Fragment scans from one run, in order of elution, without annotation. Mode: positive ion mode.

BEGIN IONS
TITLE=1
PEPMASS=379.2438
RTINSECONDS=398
95.0812 74
97.0657 72
98.1206 63
105.0024 80
105.0669 53
121.1066 87
135.0791 74
147.0851 54
161.1286 60
175.1125 81
184.0709 86
205.1217 54
245.0742 55
277.1120 78
299.2021 88
343.2210 72
347.1964 75
377.2416 59
377.2773 90
379.2399 999
END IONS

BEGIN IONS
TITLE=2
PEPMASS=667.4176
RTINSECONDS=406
95.0811 35
133.0910 31
140.0626 34
151.1113 35
177.0889 39
184.0725 315
189.1171 41
191.1008 54
193.1218 33
203.0985 36
225.0297 35
235.1452 37
249.1297 30
337.2299 35
341.3049 37
345.0828 44
345.1287 47
345.2009 999
346.2061 292
351.2577 32
361.2744 31
465.2841 34
565.3184 31
622.0221 54
635.3839 43
665.3336 49
665.3815 131
665.4270 141
END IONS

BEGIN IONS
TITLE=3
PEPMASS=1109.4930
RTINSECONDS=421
121.0990 27
146.9785 42
184.0698 75
195.0818 26
223.1202 25
264.2518 30
265.2501 30
273.0302 627
274.0320 90
291.0408 31
314.0625 51
367.1491 26
385.1522 999
386.1231 101
386.1521 172
387.1451 46
403.1624 50
404.1285 30
404.1764 28
426.1187 27
539.2509 25
782.5764 55
808.5949 63
809.5961 26
810.5447 38
1068.6183 27
1105.7067 28
1107.6316 47
END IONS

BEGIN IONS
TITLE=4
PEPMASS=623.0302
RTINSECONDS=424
125.9928 49
163.0760 72
247.9310 43
269.9393 44
289.9421 105
291.9426 46
309.9509 44
331.9560 135
351.9638 104
352.9463 47
353.9540 100
354.9456 45
393.9677 210
413.9772 100
415.9724 165
416.9624 56
455.9861 199
457.9888 82
475.9972 228
477.9873 359
478.9875 57
539.9030 92
540.0051 999
541.0093 122
558.0184 302
559.0168 54
621.3863 74
623.0296 813
END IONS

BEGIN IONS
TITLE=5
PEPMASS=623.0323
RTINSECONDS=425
125.9916 54
163.0757 87
267.9379 44
287.9445 72
289.9438 95
291.9377 53
329.9648 46
331.9337 44
331.9576 74
351.9497 81
353.9506 63
354.9361 45
393.9728 185
395.9447 60
413.9785 97
415.9749 166
416.9510 76
455.9905 238
457.9896 91
475.9924 220
477.9883 556
478.9907 111
540.0065 982
541.0065 100
558.0115 315
621.3779 88
621.4315 56
623.0332 999
END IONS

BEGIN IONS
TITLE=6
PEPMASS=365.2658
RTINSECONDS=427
107.0871 44
123.0683 38
152.0588 50
157.0041 46
184.0767 84
193.1309 44
197.0327 43
207.0016 43
211.1386 38
218.8697 44
251.0432 301
252.0524 93
323.2032 44
333.2053 49
363.2317 105
365.2623 999
END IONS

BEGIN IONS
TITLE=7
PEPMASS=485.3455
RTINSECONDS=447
98.9837 42
102.0400 30
107.0765 35
134.0984 29
136.0721 40
160.1156 29
177.0443 36
182.0829 77
184.0678 37
199.1412 42
201.1505 38
217.1043 80
260.2249 29
275.0732 44
275.1083 379
276.1140 62
283.2625 37
295.1960 34
311.2684 33
311.2913 31
341.2949 29
427.3402 106
428.3338 40
451.2297 30
465.2398 30
483.2882 52
483.3221 61
485.3425 999
END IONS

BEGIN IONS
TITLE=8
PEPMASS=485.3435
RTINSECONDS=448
125.0869 47
145.0915 47
159.1120 89
165.0546 68
171.0991 40
175.0706 38
195.0527 50
203.1273 44
275.1084 372
276.1143 58
283.2631 120
293.2001 38
316.2113 49
341.2943 40
342.3066 54
345.2442 42
427.3427 87
443.3177 45
465.2240 40
482.2972 42
483.3632 49
485.3412 999
END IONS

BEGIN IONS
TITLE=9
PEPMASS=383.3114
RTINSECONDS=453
95.0795 52
109.0982 73
135.1131 61
184.0693 51
233.1852 53
331.2272 49
381.2784 58
383.3061 999
END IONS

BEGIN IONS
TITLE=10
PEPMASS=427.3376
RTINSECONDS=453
109.1005 51
119.0753 63
159.0788 41
178.1556 37
208.2125 35
273.0222 37
335.2094 39
357.2355 43
427.3426 999
END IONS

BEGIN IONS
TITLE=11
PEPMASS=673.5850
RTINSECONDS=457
101.0361 60
133.0822 89
138.0916 106
143.1076 68
147.1003 97
151.1107 86
167.9848 59
184.0760 151
191.1344 127
203.1364 83
205.1422 84
206.0261 60
225.0388 166
275.1539 60
317.1659 64
329.1879 64
333.2014 99
335.2082 68
348.2195 169
348.2844 999
349.2894 288
351.2784 62
387.2149 69
393.3018 73
393.8333 117
631.4338 61
670.4544 79
671.4359 376
END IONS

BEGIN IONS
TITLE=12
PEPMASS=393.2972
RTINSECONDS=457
145.1070 30
149.0247 35
171.1206 46
180.0764 41
184.0710 92
351.2426 61
391.2123 49
393.2961 999
END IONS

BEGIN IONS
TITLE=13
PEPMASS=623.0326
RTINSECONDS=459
125.9900 57
269.9375 59
287.9552 63
289.9266 58
289.9517 90
291.9356 58
311.9503 65
331.9532 149
351.9586 141
371.9709 55
391.9790 66
393.9674 224
413.9768 160
415.9716 228
455.9869 278
457.9792 60
475.9413 86
475.9919 216
476.9919 59
477.9869 441
540.0021 999
541.0106 108
558.0123 211
559.0103 64
620.3913 53
621.3113 71
621.4170 124
623.0306 842
END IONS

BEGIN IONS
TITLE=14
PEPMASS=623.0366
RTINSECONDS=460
269.9314 70
287.9463 50
289.9430 103
290.9331 55
291.9387 57
309.9512 48
311.9425 73
329.9603 62
331.9518 156
351.9590 81
353.9553 57
373.9578 62
393.9684 279
411.9769 51
413.9762 93
415.9757 195
455.9887 175
457.9847 76
475.9933 190
477.9909 334
478.9931 56
539.9143 99
540.0073 999
541.0059 128
558.0133 347
558.9993 50
621.4250 90
623.0329 929
END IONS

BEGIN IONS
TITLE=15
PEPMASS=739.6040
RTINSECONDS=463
117.0689 12
124.9970 19
137.0568 15
147.1119 15
161.1147 14
184.0265 15
184.0724 328
185.0757 67
186.0727 17
187.0722 14
199.0953 14
201.1616 14
209.1100 13
225.1026 14
306.2834 19
315.2246 14
377.3000 21
381.1814 17
381.2952 999
382.2350 19
382.2974 215
383.2406 18
383.3061 25
473.4249 13
735.4563 13
736.4905 34
737.4509 52
737.4908 69
END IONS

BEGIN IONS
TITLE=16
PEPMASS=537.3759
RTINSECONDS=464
95.0826 45
148.0057 36
149.0706 32
184.0688 34
190.0812 61
193.0882 34
201.1615 32
207.1385 33
223.0652 73
223.1083 34
225.1085 567
226.1127 54
249.1516 40
257.1267 35
282.1455 35
333.2334 45
335.1942 36
335.2546 297
341.2419 39
379.9557 32
495.3134 40
535.2786 109
535.3475 219
537.3752 999
END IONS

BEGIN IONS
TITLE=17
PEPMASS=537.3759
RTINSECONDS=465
148.1240 46
161.1006 48
184.0732 103
200.9465 83
225.0682 66
225.1055 549
226.1117 163
249.1442 61
251.1663 56
256.2641 47
304.2018 46
311.2235 48
333.1915 64
333.2395 57
335.2538 354
336.2578 116
535.2950 123
535.3609 328
535.4064 192
537.3706 999
END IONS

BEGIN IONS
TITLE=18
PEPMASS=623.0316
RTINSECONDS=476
248.9733 59
269.9391 82
287.9487 62
289.9456 48
309.9553 53
331.9667 66
333.9524 75
351.9596 82
352.9499 50
353.9564 58
371.9606 52
391.9605 76
393.9699 230
394.9570 48
413.9719 201
415.9677 155
416.9636 70
455.9822 182
457.9843 78
475.9930 287
477.9857 294
540.0079 807
541.0078 105
557.9376 60
558.0168 353
620.4323 82
621.3875 160
623.0349 999
END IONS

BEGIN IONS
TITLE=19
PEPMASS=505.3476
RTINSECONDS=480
109.0674 30
133.0984 22
181.1156 20
182.1337 21
184.0526 18
184.0745 29
225.1106 33
249.1015 21
375.2619 20
502.3427 19
503.3276 23
503.3807 38
505.3474 999
END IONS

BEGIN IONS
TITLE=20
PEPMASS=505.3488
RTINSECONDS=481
175.0756 10
183.1142 10
211.0907 22
225.1132 79
239.9330 13
249.1169 18
282.1178 13
313.2721 10
363.1763 11
389.3581 11
462.3116 19
463.3263 15
464.3185 12
473.2869 10
503.3245 24
505.3489 999
END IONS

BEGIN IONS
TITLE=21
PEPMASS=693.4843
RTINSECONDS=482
100.0806 86
133.0879 84
140.0570 109
165.0967 89
184.0760 394
197.0893 97
211.0728 83
213.1039 97
215.0934 93
223.0965 79
329.2417 131
332.1847 82
333.1748 102
333.2051 105
359.2118 117
363.2125 116
374.2238 101
387.2386 90
399.2100 80
505.3440 112
657.4240 91
660.4290 128
689.4469 94
690.3915 91
690.4577 213
690.4906 202
691.2990 84
691.4766 999
END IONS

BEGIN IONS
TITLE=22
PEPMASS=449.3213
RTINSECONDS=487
121.0986 47
145.0981 42
167.9661 48
167.9938 85
198.0658 46
244.1810 40
259.0991 47
339.2390 42
447.3112 75
449.3272 999
END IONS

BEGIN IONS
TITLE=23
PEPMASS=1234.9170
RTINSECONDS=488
146.9790 56
165.0031 30
184.0408 40
184.0730 97
209.1661 35
524.3159 31
557.2487 32
625.5132 101
626.5434 41
627.5072 34
723.5577 47
749.4077 32
749.5071 289
750.4921 154
751.4868 45
751.5720 42
782.5576 87
783.5707 43
786.6105 49
806.5364 48
807.5814 36
808.5853 999
809.5333 262
809.5828 628
810.3585 34
810.5937 239
811.4973 32
811.5593 64
END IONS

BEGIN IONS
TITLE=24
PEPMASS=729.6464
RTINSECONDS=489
184.0725 222
376.2146 22
376.3167 999
377.3196 220
378.3219 42
417.3460 18
END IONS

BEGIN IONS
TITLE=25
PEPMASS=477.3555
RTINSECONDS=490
149.1197 49
184.0663 65
219.0786 50
221.1202 71
335.2455 61
475.3512 119
477.3558 999
END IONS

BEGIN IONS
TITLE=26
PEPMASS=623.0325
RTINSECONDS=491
287.9375 76
290.9262 73
311.9473 71
331.9526 115
351.9563 99
371.9664 61
373.9561 87
393.9716 241
395.9609 79
411.9846 107
413.9742 136
415.9859 163
449.3347 78
455.9843 179
457.9806 63
475.9924 323
477.9857 423
478.9971 72
539.9326 128
540.0079 937
541.0038 210
557.9351 90
558.0183 326
558.9767 62
559.0244 71
620.4408 113
621.4454 193
623.0286 999
END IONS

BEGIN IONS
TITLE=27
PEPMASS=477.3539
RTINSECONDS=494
135.0072 35
205.1362 19
213.1622 20
238.2531 21
264.2705 24
349.2043 20
379.0813 19
474.3494 23
475.3512 31
475.3897 19
477.3504 999
END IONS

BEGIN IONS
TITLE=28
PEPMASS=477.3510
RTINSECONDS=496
117.0496 22
145.0665 18
151.1189 26
161.0605 18
167.9903 21
169.0967 18
221.1090 23
223.1338 28
343.2534 27
475.3423 44
475.3681 38
477.3550 999
END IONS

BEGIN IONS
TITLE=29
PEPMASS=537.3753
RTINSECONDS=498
101.0506 104
115.0760 96
128.1019 98
189.1113 85
189.1694 94
203.1079 85
225.1067 414
226.1156 93
249.1070 104
251.1127 112
256.2060 88
256.2607 319
279.1021 102
279.1576 155
281.1379 136
282.2733 126
283.2626 179
311.2911 309
327.1259 129
495.1542 86
495.2367 288
495.2972 999
496.2944 388
497.3064 130
519.3593 87
534.3693 136
535.3050 223
535.3966 543
END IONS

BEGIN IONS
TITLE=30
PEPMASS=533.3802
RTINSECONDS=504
151.1196 18
197.0781 10
215.1078 8
219.1076 19
223.1226 8
249.0765 10
249.1114 63
250.0839 11
251.1183 8
265.1290 9
267.1268 10
275.1570 10
277.1402 17
294.9359 8
305.2547 9
309.1078 9
333.1933 26
401.2981 8
499.2993 10
517.3245 8
530.3675 8
531.2825 8
531.3561 26
531.4018 22
533.3774 999
END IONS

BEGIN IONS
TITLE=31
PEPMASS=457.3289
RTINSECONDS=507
137.0970 22
143.0554 21
184.8870 39
200.2012 25
201.0376 58
201.0869 999
202.0644 44
202.0896 65
203.0936 26
269.3138 27
454.3478 22
457.3271 566
END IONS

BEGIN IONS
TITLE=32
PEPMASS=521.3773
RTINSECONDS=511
151.0739 31
184.0735 66
197.0778 36
208.1268 26
221.2109 28
223.0910 49
225.1063 118
237.1131 49
247.0878 29
253.1390 39
262.1491 48
263.1619 94
264.1524 31
265.1252 52
459.2495 26
519.2950 37
519.3888 117
521.3792 999
END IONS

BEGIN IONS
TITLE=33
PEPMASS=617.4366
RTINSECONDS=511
127.0735 38
184.0703 50
225.1064 39
261.1492 92
291.1901 89
317.1928 55
317.2161 68
323.2556 54
331.1588 61
333.0676 42
333.1632 476
334.1726 67
335.1633 64
335.1858 120
359.1795 65
361.1941 97
363.2074 39
411.3693 37
475.9925 38
477.3548 133
477.9702 76
479.3478 39
540.0103 57
552.4135 39
614.4050 73
615.4288 378
615.5903 38
617.4354 999
END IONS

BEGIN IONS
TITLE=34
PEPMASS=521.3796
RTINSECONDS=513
149.0577 16
184.0689 72
185.0748 18
193.0865 15
225.0959 30
233.1139 52
234.1075 19
261.1408 17
262.1492 19
263.1594 154
264.1386 16
264.1693 29
402.3091 15
464.3271 15
465.2402 19
504.3766 15
518.3875 53
519.2598 16
519.3590 54
519.3835 56
521.3802 999
END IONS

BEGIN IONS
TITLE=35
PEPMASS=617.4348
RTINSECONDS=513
209.0819 59
221.0814 75
225.0371 68
225.0976 64
233.1118 81
249.1271 57
252.2503 69
291.1921 135
317.2032 222
318.2100 113
331.1357 90
333.1656 759
334.1685 173
335.1770 232
336.1924 74
336.2273 64
349.1987 60
359.1741 108
359.2219 118
361.1997 309
363.2208 60
411.3592 75
477.3521 114
540.0219 63
614.4142 99
615.4189 326
615.4675 179
617.4355 999
END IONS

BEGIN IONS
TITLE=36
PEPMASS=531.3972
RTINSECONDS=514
163.1078 145
211.0901 113
213.1544 99
225.1212 184
233.1145 462
239.1256 94
249.0806 122
249.1422 292
261.0816 171
261.1415 839
262.1401 363
275.1593 999
276.1568 135
277.1750 158
465.3558 167
529.2819 103
529.3400 186
531.3898 968
END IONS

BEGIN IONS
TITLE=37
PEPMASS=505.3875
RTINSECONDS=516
211.0902 59
219.1047 44
221.1172 103
232.0629 40
234.1122 47
235.1349 56
249.1488 145
252.8904 34
502.3772 45
503.3737 186
505.3821 999
END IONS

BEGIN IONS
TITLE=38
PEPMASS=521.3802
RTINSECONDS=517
104.1066 20
109.1037 13
110.1030 13
184.0715 42
184.8864 13
211.0873 21
225.0497 16
225.1104 233
226.1139 24
227.1186 15
233.1079 45
234.1110 34
235.0653 14
235.1267 235
236.1277 20
237.1015 16
249.1469 12
262.1403 19
265.1356 12
302.1400 11
379.3158 17
447.3404 14
465.3478 22
489.3951 13
518.3849 13
518.4098 17
519.3963 79
521.3803 999
END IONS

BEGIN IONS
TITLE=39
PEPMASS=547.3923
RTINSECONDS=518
123.0391 28
146.9682 25
151.1100 23
225.1171 36
250.1197 21
251.0989 27
251.1212 40
261.0655 24
263.1671 42
265.0834 31
265.1248 189
265.1414 162
266.1480 55
289.1444 40
289.1793 28
290.1771 23
291.1570 61
292.1804 23
311.2685 22
331.2119 23
341.2178 30
479.3758 22
544.4250 21
545.2819 28
545.4088 120
547.3929 999
END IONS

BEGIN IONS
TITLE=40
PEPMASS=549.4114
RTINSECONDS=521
134.1044 22
197.0918 21
198.9360 24
204.9557 24
216.8832 25
225.1103 31
263.1035 22
263.1300 38
264.1414 29
265.1408 588
266.1469 133
291.1349 31
291.1594 31
295.8356 27
340.3595 24
415.3034 41
487.2886 23
493.3582 22
532.4052 27
546.3488 27
546.4036 25
547.3966 999
549.4117 317
END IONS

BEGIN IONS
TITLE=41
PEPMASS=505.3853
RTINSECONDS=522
151.0645 21
221.1139 17
247.1222 39
249.1429 100
250.1459 17
436.3655 15
503.3804 62
505.3862 999
END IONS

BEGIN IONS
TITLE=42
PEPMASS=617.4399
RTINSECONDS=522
123.0169 14
197.1130 14
233.0866 15
233.1044 16
234.1143 17
259.1629 18
261.1482 20
265.1113 25
291.1906 33
315.1583 59
317.1469 16
317.1776 17
317.2162 16
331.1486 91
333.1651 813
334.1730 146
335.1677 23
345.1925 14
361.1958 26
362.2153 22
363.2023 35
405.3367 15
415.3226 14
417.2650 20
540.0097 25
615.2515 17
615.4327 222
617.4373 999
END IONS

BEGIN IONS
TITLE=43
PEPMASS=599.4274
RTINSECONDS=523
132.9798 34
136.0947 33
159.1118 46
183.1020 32
184.8927 40
200.9562 38
269.2455 38
289.1342 35
293.1522 38
303.1497 44
314.1331 36
315.1547 157
316.1537 61
317.1691 999
318.1807 170
319.1865 172
320.1985 47
341.1555 38
341.2065 56
343.1966 41
345.1789 52
345.2100 75
347.1866 56
347.2243 49
399.2464 49
597.2812 38
597.4144 153
599.4320 298
END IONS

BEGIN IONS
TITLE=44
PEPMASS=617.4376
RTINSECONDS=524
149.0567 13
209.1094 14
233.1174 16
261.0966 18
261.1534 27
263.1202 16
305.1698 13
307.1552 19
307.1822 28
315.1555 17
317.1715 20
317.1965 29
331.1490 122
332.1559 37
333.1621 391
334.0358 15
334.1724 70
335.1689 34
361.1839 22
361.2332 17
362.2118 27
363.2162 43
364.2207 13
393.9677 14
540.0125 20
561.4146 18
615.4297 161
617.4379 999
END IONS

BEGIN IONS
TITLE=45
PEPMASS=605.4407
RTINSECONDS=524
147.1179 69
248.1242 38
249.1430 434
250.1013 42
250.1491 54
261.1496 66
277.1796 41
281.1375 68
293.1207 50
317.1732 69
318.1703 71
319.1519 46
319.1834 117
321.1665 277
333.2140 42
347.1879 81
347.2199 88
349.1964 313
350.2017 161
350.2408 58
379.3106 56
545.2997 51
557.5024 67
602.3818 55
602.4310 78
602.4794 53
603.4134 439
605.4393 999
END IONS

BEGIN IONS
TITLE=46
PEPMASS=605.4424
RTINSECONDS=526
183.0986 77
200.9543 114
217.1046 76
249.1457 706
250.1464 103
279.1791 53
281.1294 134
295.1594 62
309.1740 57
315.1621 122
317.1685 90
318.1463 110
319.1496 87
321.1584 81
347.1795 185
348.1829 101
349.1201 53
349.1985 298
350.1972 86
351.2334 83
377.3071 81
379.3020 65
557.4988 104
602.4010 79
602.4550 141
603.4206 564
603.5331 78
605.4437 999
END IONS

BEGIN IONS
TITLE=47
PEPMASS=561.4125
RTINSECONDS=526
133.9799 41
135.0843 37
151.0779 39
164.9932 35
181.0476 35
189.0795 46
221.1172 80
225.1072 73
249.0942 71
262.2559 121
275.1429 66
275.1752 42
277.1301 46
279.1391 91
281.1588 40
291.1473 52
301.1697 58
302.1793 57
303.1597 59
305.1699 78
407.1790 36
475.3871 50
496.4120 36
558.4388 71
559.3418 86
559.4002 301
559.4995 86
561.4178 999
END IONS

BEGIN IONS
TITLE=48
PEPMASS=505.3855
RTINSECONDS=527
217.1192 16
249.1450 999
250.1487 129
251.1464 11
505.3838 113
END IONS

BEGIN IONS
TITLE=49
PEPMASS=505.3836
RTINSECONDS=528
217.1146 17
249.1442 999
250.1488 157
251.1478 19
505.3846 107
END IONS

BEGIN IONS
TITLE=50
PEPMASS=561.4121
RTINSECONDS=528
102.1261 11
179.1044 13
211.0903 24
225.1099 15
249.1108 37
249.1407 23
251.1306 9
262.1830 9
262.2510 43
263.2492 24
264.2710 12
265.1412 17
275.1238 36
275.1578 11
277.1374 35
278.1325 12
279.1208 8
279.1550 8
291.1393 8
303.1726 13
307.1732 13
333.1941 15
335.1870 11
517.3976 9
558.4165 8
558.4769 9
559.3900 36
561.4103 999
END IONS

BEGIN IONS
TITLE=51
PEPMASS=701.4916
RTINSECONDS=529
184.0730 999
200.9549 25
211.0896 27
226.9489 36
261.1439 132
319.1539 31
347.1524 30
373.1920 27
377.2320 25
391.2204 25
401.2369 47
415.1716 37
415.2001 73
416.2227 28
417.2199 329
418.2238 58
418.2521 59
419.2390 69
420.2422 28
433.2601 40
443.2778 31
445.2605 65
545.4152 48
697.4822 25
698.4733 38
699.3442 27
699.4816 259
701.4909 580
END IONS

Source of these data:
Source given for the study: animalia
Mass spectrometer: maXis
Preparation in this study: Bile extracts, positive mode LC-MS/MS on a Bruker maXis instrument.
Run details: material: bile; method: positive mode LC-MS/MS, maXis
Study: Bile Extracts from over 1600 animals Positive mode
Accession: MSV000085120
